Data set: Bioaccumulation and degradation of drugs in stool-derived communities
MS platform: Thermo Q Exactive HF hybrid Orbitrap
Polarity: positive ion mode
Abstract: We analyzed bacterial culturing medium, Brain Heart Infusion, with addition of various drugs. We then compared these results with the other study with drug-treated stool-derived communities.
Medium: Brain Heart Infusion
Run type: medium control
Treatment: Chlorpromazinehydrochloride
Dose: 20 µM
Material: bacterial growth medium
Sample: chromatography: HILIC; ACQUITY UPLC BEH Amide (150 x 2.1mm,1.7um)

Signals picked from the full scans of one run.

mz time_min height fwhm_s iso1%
144.982 0.34 2.4e8 1 4
214.090 0.34 1.3e8 2 10
113.964 0.34 3.4e7 2 2
103.956 0.34 2.1e7 1 -
111.092 0.34 1.3e7 1 6
139.123 0.34 1.2e7 1 8
114.092 0.34 8.9e6 1 5
105.954 0.34 8.9e6 1 -
123.965 0.34 8.1e6 1 -
139.963 0.34 7.0e6 2 -
287.889 0.34 3.1e7 2 8
97.969 0.34 1.4e7 1 2
305.899 0.34 1.4e7 2 6
182.985 0.35 1.4e8 7 4
328.916 0.35 2.6e7 3 10
163.133 0.35 1.0e7 13 10
180.990 0.35 9.5e6 6 -
198.185 0.35 7.8e6 14 -
186.981 0.35 7.5e6 6 -
139.988 0.35 6.3e6 6 4
359.819 0.35 5.9e6 2 13
138.995 0.36 1.2e7 7 2
589.397 0.36 7.2e6 2 43
385.246 0.38 3.9e7 2 21
87.044 0.38 8.6e6 2 -
569.406 0.38 8.0e6 2 40
205.144 0.38 6.0e6 2 -
459.241 0.40 7.0e6 2 28
431.209 0.40 1.0e7 2 23
211.087 0.40 5.5e6 2 -
531.134 0.40 5.3e6 2 25
572.161 0.40 5.0e6 2 28
137.107 0.41 2.1e7 2 -
199.113 0.41 1.1e7 2 -
362.290 0.41 9.3e6 2 -
390.322 0.41 8.3e6 2 -
437.194 0.41 6.3e6 1 -
327.253 0.41 5.1e6 2 -
432.238 0.42 9.1e7 2 26
415.212 0.42 3.9e7 2 24
123.092 0.42 2.0e7 1 7
149.117 0.42 8.6e6 2 -
109.076 0.42 9.9e7 2 7
102.128 0.42 9.4e6 2 6
135.102 0.42 7.0e6 2 -
461.295 0.42 6.9e6 2 23
154.990 0.42 6.8e6 6 -
319.103 0.43 8.5e8 1 18
211.144 0.43 1.0e8 2 11
110.020 0.43 2.7e7 2 -
328.915 0.43 2.4e7 2 9
352.096 0.43 2.3e7 2 16
287.889 0.43 1.6e7 2 8
345.053 0.43 1.3e7 2 18
323.096 0.43 1.2e7 1 17
121.068 0.43 1.1e7 3 6
132.102 0.43 1.0e7 8 -
79.775 0.43 9.5e6 1 -
305.899 0.43 8.1e6 2 -
331.130 0.43 7.9e6 1 -
265.097 0.43 7.0e6 2 21
79.776 0.43 7.0e6 1 -
167.118 0.43 6.7e6 3 9
180.102 0.43 5.8e6 3 11
193.170 0.43 5.6e6 1 -
111.092 0.43 5.6e6 2 -
197.129 0.44 4.2e7 7 11
60.045 0.44 6.5e6 8 -
245.129 0.44 7.4e7 3 16
152.071 0.45 1.0e7 6 9
144.048 0.45 8.9e6 5 6
156.102 0.45 8.0e6 6 10
284.139 0.45 5.8e6 3 23
329.025 0.45 5.4e6 3 16
229.101 0.45 3.4e7 3 10
110.060 0.46 1.8e7 3 -
165.102 0.46 1.5e7 2 9
153.102 0.46 1.5e7 6 9
338.080 0.46 7.8e6 6 18
114.092 0.46 5.5e6 6 7
142.086 0.47 1.2e7 6 8
96.045 0.48 7.0e6 5 7
93.037 0.51 5.8e7 2 3
125.071 0.51 5.6e6 7 -
241.155 0.51 1.2e7 4 14
110.020 0.51 1.1e7 5 -
202.144 0.51 8.6e6 2 11
79.022 0.51 5.8e6 2 -
139.087 0.52 3.6e7 5 8
141.959 0.52 1.4e7 3 -
195.113 0.52 1.3e7 3 10
98.512 0.52 6.4e6 5 -
100.076 0.53 1.9e7 1 -
227.139 0.53 9.3e6 3 11
114.055 0.53 7.0e6 4 5
181.097 0.53 5.7e6 4 13
309.087 0.53 5.7e6 2 21
86.060 0.53 2.2e7 2 3
430.201 0.53 1.3e7 2 21
100.076 0.55 1.0e8 3 5
